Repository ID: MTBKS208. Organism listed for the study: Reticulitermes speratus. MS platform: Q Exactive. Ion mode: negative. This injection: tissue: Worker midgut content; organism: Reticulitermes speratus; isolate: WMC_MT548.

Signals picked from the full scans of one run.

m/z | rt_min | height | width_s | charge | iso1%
307.937 | 3.14 | 1.3e4 | 44 | - | -
534.803 | 3.16 | 4.2e4 | 16 | - | -
492.820 | 3.16 | 4.2e4 | 7 | - | -
414.877 | 3.16 | 4.0e4 | 26 | - | -
309.921 | 3.16 | 3.4e4 | 49 | - | -
417.854 | 3.16 | 3.2e4 | 12 | - | -
379.877 | 3.16 | 2.9e4 | 22 | - | -
342.877 | 3.16 | 2.8e4 | 63 | - | -
540.821 | 3.16 | 2.8e4 | 34 | - | -
310.857 | 3.16 | 2.3e4 | 19 | - | -
476.847 | 3.16 | 2.2e4 | 11 | - | -
297.827 | 3.16 | 1.9e4 | 30 | - | -
342.896 | 3.16 | 1.8e4 | 42 | - | -
340.855 | 3.16 | 1.7e4 | 16 | - | -
276.907 | 3.16 | 1.6e4 | 63 | - | -
317.965 | 3.16 | 1.5e4 | 16 | - | -
237.000 | 3.19 | 2.2e4 | 118 | - | -
453.821 | 3.19 | 2.1e4 | 59 | - | -
332.869 | 3.19 | 2.1e4 | 64 | - | -
492.804 | 3.19 | 2.0e4 | 26 | - | -
345.892 | 3.19 | 1.7e4 | 16 | - | -
330.885 | 3.19 | 1.3e4 | 47 | - | -
453.857 | 3.23 | 2.8e4 | 73 | - | -
271.970 | 3.23 | 2.5e4 | 33 | - | -
316.947 | 3.23 | 2.1e4 | 44 | - | -
316.896 | 3.23 | 1.5e4 | 28 | - | -
308.072 | 3.23 | 1.4e4 | 29 | - | -
378.918 | 3.27 | 3.3e4 | 51 | - | -
422.045 | 3.27 | 2.2e4 | 45 | - | -
450.845 | 3.27 | 2.1e4 | 23 | - | -
607.077 | 3.27 | 2.0e4 | 36 | - | -
397.853 | 3.27 | 1.8e4 | 37 | - | -
334.950 | 3.27 | 1.4e4 | 23 | - | -
488.878 | 3.30 | 2.0e4 | 47 | - | -
371.849 | 3.30 | 2.0e4 | 98 | - | -
532.924 | 3.30 | 1.6e4 | 40 | - | -
280.916 | 3.30 | 1.5e4 | 18 | - | -
391.030 | 3.30 | 1.4e4 | 13 | - | -
437.847 | 3.30 | 1.3e4 | 25 | - | -
353.895 | 3.33 | 2.1e4 | 49 | - | -
618.785 | 3.33 | 1.4e4 | 32 | - | -
402.926 | 3.36 | 2.4e4 | 95 | - | -
359.973 | 3.36 | 1.7e4 | 22 | - | -
418.845 | 3.36 | 1.7e4 | 48 | - | -
226.966 | 3.36 | 1.4e4 | 37 | - | -
276.995 | 3.38 | 2.5e4 | 54 | - | -
358.819 | 3.38 | 1.4e4 | 24 | - | -
340.906 | 3.38 | 1.3e4 | 47 | - | -
265.850 | 3.38 | 1.3e4 | 12 | - | -
421.841 | 3.42 | 1.6e4 | 53 | - | -
382.939 | 3.42 | 1.5e4 | 21 | - | -
467.834 | 3.42 | 1.4e4 | 18 | - | -
258.959 | 3.45 | 4.2e4 | 298 | - | -
466.816 | 3.45 | 3.0e4 | 9 | - | -
386.881 | 3.45 | 1.8e4 | 41 | - | -
252.996 | 3.45 | 1.8e4 | 70 | - | -
481.791 | 3.45 | 1.7e4 | 16 | - | -
469.830 | 3.47 | 3.8e4 | 25 | - | -
309.171 | 3.47 | 3.1e4 | 7 | - | -
350.923 | 3.47 | 1.6e4 | 145 | - | -
368.914 | 3.47 | 1.6e4 | 10 | - | -
259.022 | 3.47 | 1.6e4 | 48 | - | -
251.148 | 3.47 | 1.6e4 | 13 | - | -
430.884 | 3.47 | 1.4e4 | 13 | - | -
404.846 | 3.50 | 4.5e4 | 15 | - | -
492.820 | 3.50 | 3.2e4 | 19 | - | -
474.833 | 3.50 | 2.7e4 | 63 | - | -
455.786 | 3.50 | 2.5e4 | 51 | - | -
310.857 | 3.50 | 2.3e4 | 19 | - | -
494.819 | 3.50 | 2.1e4 | 48 | - | -
447.864 | 3.50 | 2.0e4 | 8 | - | -
494.789 | 3.50 | 1.7e4 | 17 | - | -
362.864 | 3.50 | 1.7e4 | 70 | - | -
318.906 | 3.50 | 1.6e4 | 59 | - | -
410.811 | 3.50 | 1.6e4 | 12 | - | -
308.864 | 3.50 | 1.5e4 | 13 | - | -
463.816 | 3.50 | 1.5e4 | 36 | - | -
434.893 | 3.50 | 1.5e4 | 31 | - | -
381.149 | 3.54 | 4.3e4 | 10 | - | -
393.100 | 3.54 | 3.9e4 | 8 | - | -
428.068 | 3.54 | 3.4e4 | 8 | - | -
423.133 | 3.54 | 2.5e4 | 8 | - | -
221.154 | 3.54 | 2.5e4 | 8 | - | -
485.839 | 3.54 | 2.0e4 | 24 | - | -
239.128 | 3.54 | 1.9e4 | 10 | - | -
336.879 | 3.54 | 1.8e4 | 51 | - | -
440.841 | 3.54 | 1.4e4 | 11 | - | -
340.854 | 3.57 | 2.5e4 | 50 | - | -
377.137 | 3.57 | 2.3e4 | 8 | - | -
459.126 | 3.57 | 2.3e4 | 10 | - | -
317.965 | 3.57 | 1.4e4 | 23 | - | -
360.954 | 3.57 | 1.3e4 | 31 | - | -
537.818 | 3.64 | 1.9e4 | 10 | - | -
422.045 | 3.64 | 1.9e4 | 12 | - | -
410.934 | 3.64 | 1.3e4 | 18 | - | -
476.847 | 3.67 | 2.1e4 | 46 | - | -
377.908 | 3.67 | 1.9e4 | 28 | - | -
480.989 | 3.67 | 1.8e4 | 128 | - | -
294.954 | 3.67 | 1.5e4 | 23 | - | -
363.903 | 3.67 | 1.4e4 | 25 | - | -
